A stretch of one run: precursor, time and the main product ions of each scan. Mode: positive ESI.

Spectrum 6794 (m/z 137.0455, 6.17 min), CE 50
strong: 137.046
weak: 50.812, 59.731, 75.395, 92.858

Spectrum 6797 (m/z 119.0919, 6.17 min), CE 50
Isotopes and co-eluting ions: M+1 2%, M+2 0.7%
strong: 119.090
weak: 58.065, 59.068, 59.073, 60.076

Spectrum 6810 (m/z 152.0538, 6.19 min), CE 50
strong: 56.049, 63.006, 106.049, 135.028, 147.050

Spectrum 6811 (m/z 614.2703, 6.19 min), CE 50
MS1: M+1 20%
strong: 133.086, 419.745, 495.144, 496.157, 555.167

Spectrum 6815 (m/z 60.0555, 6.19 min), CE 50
strong: 60.056
weak: 42.034, 43.018, 43.029

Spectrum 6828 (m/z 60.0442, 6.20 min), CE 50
strong: 43.018, 43.029, 60.044
weak: 42.034

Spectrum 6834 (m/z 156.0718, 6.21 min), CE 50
strong: 60.056, 63.017, 109.063, 138.048
weak: 77.027, 78.067, 89.055, 91.039, 107.065, 111.091, 156.072

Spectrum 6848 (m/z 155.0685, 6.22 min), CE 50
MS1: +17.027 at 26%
strong: 59.053, 59.060, 60.057, 63.017, 108.060

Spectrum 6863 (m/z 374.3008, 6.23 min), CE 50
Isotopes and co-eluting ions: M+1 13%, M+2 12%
strong: 104.153, 146.234, 295.469

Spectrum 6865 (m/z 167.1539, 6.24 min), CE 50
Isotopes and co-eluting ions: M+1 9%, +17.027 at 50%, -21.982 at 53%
strong: 42.407, 57.836, 69.025, 84.960, 126.208, 142.492, 167.154
weak: 40.082, 49.553

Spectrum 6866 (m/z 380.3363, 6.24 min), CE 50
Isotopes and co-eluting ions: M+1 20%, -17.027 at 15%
strong: 51.527, 58.769, 101.208, 117.335, 135.182, 319.483, 335.214

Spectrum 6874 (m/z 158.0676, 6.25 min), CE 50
strong: 60.057, 61.949, 65.013, 72.081
weak: 130.162

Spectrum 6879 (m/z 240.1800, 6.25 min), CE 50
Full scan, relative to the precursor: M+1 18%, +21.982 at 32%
strong: 53.969, 58.065, 80.006, 90.146, 104.416

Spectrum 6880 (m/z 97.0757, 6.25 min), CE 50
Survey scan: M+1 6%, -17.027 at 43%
strong: 97.076
weak: 53.198

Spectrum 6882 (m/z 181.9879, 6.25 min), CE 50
strong: 44.146, 50.291, 61.861, 69.218, 73.975, 74.346, 88.756, 91.108, 96.972, 101.716, 131.789

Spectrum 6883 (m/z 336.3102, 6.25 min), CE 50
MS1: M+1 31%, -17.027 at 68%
strong: 232.256

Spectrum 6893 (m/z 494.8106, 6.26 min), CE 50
strong: 160.123, 220.201, 229.745, 347.036, 408.789

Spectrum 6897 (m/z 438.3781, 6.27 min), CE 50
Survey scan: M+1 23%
strong: 61.428, 79.597, 89.060, 101.365, 189.300

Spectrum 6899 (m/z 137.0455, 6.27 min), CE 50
strong: 137.046
weak: 40.797, 41.514, 41.550, 43.174, 44.572, 72.747, 85.205

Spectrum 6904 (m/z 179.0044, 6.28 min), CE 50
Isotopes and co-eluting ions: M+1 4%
strong: 119.991, 179.005
weak: 45.514, 53.744, 54.017, 57.405, 73.348, 144.562, 154.558

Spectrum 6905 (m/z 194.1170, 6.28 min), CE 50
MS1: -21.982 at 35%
strong: 58.065, 135.044, 194.118
weak: 47.939, 107.049

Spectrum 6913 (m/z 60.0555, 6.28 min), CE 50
strong: 43.018, 60.055
weak: 42.034, 43.029, 56.008

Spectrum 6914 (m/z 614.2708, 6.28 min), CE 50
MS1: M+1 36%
strong: 414.156, 495.152, 496.155, 555.169
weak: 84.980, 93.996, 332.771, 421.289, 533.444

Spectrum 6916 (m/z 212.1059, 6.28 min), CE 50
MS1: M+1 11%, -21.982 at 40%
strong: 58.065, 126.004, 168.069

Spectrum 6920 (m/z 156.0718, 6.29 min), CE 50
strong: 60.057, 63.017, 109.063, 138.048
weak: 77.027, 78.067, 89.055, 91.040, 107.065, 111.092, 156.072

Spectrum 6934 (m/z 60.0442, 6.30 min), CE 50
strong: 43.018, 60.044
weak: 42.034, 43.029, 56.999

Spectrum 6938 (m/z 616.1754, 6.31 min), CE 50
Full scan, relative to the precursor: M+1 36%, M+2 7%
strong: 497.143, 498.149, 557.163, 616.175
weak: 116.155, 467.094, 468.102, 481.105, 482.115, 483.124, 496.134, 497.056, 557.051

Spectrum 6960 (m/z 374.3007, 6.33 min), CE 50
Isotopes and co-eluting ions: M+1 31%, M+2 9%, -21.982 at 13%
strong: 59.053, 69.753, 76.959, 78.129, 78.207, 95.259, 126.236, 227.692

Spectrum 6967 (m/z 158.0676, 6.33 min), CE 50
strong: 60.057, 72.081, 90.915, 155.039

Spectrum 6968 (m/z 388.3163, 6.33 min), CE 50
strong: 98.725

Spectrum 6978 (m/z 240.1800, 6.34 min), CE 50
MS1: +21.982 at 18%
strong: 58.065, 93.101, 100.933, 221.156

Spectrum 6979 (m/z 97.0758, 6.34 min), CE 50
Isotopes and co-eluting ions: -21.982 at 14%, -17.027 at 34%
strong: 97.076
weak: 42.088

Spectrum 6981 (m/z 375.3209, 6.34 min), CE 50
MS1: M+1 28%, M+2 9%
strong: 60.321, 72.696, 118.820, 172.754, 264.876, 294.508

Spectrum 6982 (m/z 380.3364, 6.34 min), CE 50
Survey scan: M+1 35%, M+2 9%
strong: 51.585, 53.170, 57.073, 62.629, 143.253, 151.701, 163.709, 259.043

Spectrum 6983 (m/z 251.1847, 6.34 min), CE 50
strong: 59.049, 70.065, 152.037, 179.049, 180.033, 223.075

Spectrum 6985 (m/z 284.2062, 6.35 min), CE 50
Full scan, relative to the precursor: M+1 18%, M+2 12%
strong: 51.567, 53.428, 132.804, 179.929, 182.139

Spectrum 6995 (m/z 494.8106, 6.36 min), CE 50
strong: 78.134, 94.375, 101.873, 133.348, 202.699, 272.669

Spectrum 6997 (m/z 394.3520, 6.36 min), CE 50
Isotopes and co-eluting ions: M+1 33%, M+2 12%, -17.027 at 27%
strong: 71.623, 75.398, 89.060, 135.521, 280.465, 369.764

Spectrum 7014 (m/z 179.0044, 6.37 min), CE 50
strong: 55.973, 63.003, 107.926, 179.004

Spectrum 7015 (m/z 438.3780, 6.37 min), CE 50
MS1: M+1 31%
strong: 89.060, 106.124, 341.417, 429.079

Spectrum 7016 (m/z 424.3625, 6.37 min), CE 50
strong: 70.648, 72.437, 89.060, 101.185, 111.315, 130.202, 232.945

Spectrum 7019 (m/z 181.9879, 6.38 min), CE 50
strong: 42.602, 66.581, 76.411, 113.303, 126.811

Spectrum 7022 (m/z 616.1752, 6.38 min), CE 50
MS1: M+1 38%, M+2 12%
strong: 497.141, 498.150, 557.162, 616.176
weak: 79.918, 199.050, 467.095, 468.099, 469.112, 482.117, 483.123, 496.132, 557.072

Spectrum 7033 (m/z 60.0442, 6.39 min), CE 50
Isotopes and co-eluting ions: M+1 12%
strong: 43.018, 60.044
weak: 42.034, 47.918

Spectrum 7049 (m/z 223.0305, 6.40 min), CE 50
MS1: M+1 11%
strong: 60.887, 92.896, 144.997, 152.097, 163.010, 223.031

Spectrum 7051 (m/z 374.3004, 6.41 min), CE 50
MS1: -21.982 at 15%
strong: 87.135, 123.789

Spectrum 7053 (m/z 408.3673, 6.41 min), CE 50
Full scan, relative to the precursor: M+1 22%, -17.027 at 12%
strong: 51.361, 61.872, 93.045

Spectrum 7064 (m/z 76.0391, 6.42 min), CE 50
strong: 48.550, 76.040

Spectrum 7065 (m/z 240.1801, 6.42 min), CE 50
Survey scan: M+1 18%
strong: 56.138, 58.065, 144.903, 145.043, 147.267, 161.466

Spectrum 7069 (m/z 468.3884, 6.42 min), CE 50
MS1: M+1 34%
strong: 57.887, 62.735, 75.293, 89.059, 115.631, 151.995, 223.761, 226.485, 228.434

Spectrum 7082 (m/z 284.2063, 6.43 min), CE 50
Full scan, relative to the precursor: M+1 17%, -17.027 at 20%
strong: 174.534, 179.531, 202.383

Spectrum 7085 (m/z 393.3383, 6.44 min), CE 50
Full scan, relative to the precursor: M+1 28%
strong: 77.960, 322.251

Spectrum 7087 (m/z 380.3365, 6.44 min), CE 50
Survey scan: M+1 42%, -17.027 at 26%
strong: 162.147, 183.214, 317.907, 328.694

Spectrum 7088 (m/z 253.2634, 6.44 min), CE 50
strong: 85.076, 253.263
weak: 64.445, 65.486, 66.981, 68.814, 107.300, 111.515, 246.522

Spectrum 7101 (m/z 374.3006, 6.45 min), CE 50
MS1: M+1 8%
strong: 61.328, 68.592, 81.850, 83.812, 94.525, 181.745, 194.867

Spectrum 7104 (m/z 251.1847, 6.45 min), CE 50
strong: 59.049, 70.065, 140.147, 152.038, 179.048, 180.033, 223.075

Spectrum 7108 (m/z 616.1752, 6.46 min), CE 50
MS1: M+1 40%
strong: 497.141, 498.149, 557.163, 616.175
weak: 65.985, 72.875, 111.035, 467.099, 468.102, 481.109, 482.115, 483.125, 496.137

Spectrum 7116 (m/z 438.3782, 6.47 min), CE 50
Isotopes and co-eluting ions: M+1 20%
strong: 73.065, 80.051, 89.060, 89.903, 187.896

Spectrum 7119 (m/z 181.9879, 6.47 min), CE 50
strong: 96.972, 99.073, 139.123, 165.913

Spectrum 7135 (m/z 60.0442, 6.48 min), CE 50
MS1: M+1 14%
strong: 43.018, 60.044
weak: 42.034

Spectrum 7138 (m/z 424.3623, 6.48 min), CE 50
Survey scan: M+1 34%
strong: 56.086, 76.057, 267.811, 412.861

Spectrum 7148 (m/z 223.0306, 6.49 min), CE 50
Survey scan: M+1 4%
strong: 76.463, 121.607, 163.010, 223.031
weak: 56.208, 65.811, 131.881, 156.279

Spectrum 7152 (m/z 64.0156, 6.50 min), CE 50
strong: 42.684, 42.687

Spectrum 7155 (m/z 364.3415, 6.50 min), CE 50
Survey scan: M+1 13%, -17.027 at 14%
strong: 59.113, 87.517, 92.467, 124.713, 183.206, 334.964, 347.000

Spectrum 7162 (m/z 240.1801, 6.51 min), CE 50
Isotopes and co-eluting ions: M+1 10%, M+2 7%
strong: 58.065, 89.060, 96.057, 111.942

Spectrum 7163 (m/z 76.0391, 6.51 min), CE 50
strong: 42.092

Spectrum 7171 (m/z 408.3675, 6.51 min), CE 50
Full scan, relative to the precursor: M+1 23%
strong: 85.116, 131.138, 140.984, 185.122

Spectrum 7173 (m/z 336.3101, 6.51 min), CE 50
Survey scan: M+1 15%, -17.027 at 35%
strong: 76.070, 93.041, 106.220, 121.044, 143.375

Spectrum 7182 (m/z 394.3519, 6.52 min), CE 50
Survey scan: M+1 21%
strong: 149.044, 184.871, 213.245, 219.167, 256.271

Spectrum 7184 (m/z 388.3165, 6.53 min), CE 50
strong: 54.358, 77.419, 78.043, 94.039, 129.452, 272.958

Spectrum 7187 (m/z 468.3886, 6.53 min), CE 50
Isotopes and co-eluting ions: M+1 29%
strong: 89.060, 101.421, 249.658, 395.525

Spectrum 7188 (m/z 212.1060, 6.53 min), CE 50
strong: 53.527, 58.065, 75.532, 82.700, 87.497, 168.069

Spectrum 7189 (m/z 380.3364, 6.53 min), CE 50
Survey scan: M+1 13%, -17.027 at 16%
strong: 51.970, 75.932, 77.930, 348.944

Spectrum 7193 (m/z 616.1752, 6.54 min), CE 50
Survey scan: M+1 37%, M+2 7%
strong: 497.142, 498.149, 557.162, 616.176
weak: 417.740, 468.102, 470.123, 481.108, 482.116, 483.127, 496.132, 498.221, 608.966

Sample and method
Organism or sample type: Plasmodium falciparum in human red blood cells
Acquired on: Thermo Orbitrap Exploris 240
Run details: material: red blood cells; dose: 41 µM; health: infected; strain: PfD7-GFP; time: 12 h; chromatography: HILIC; Atlantis Premier BEH Z-HILIC (100 x 2.1mm, 1.7um)
Study: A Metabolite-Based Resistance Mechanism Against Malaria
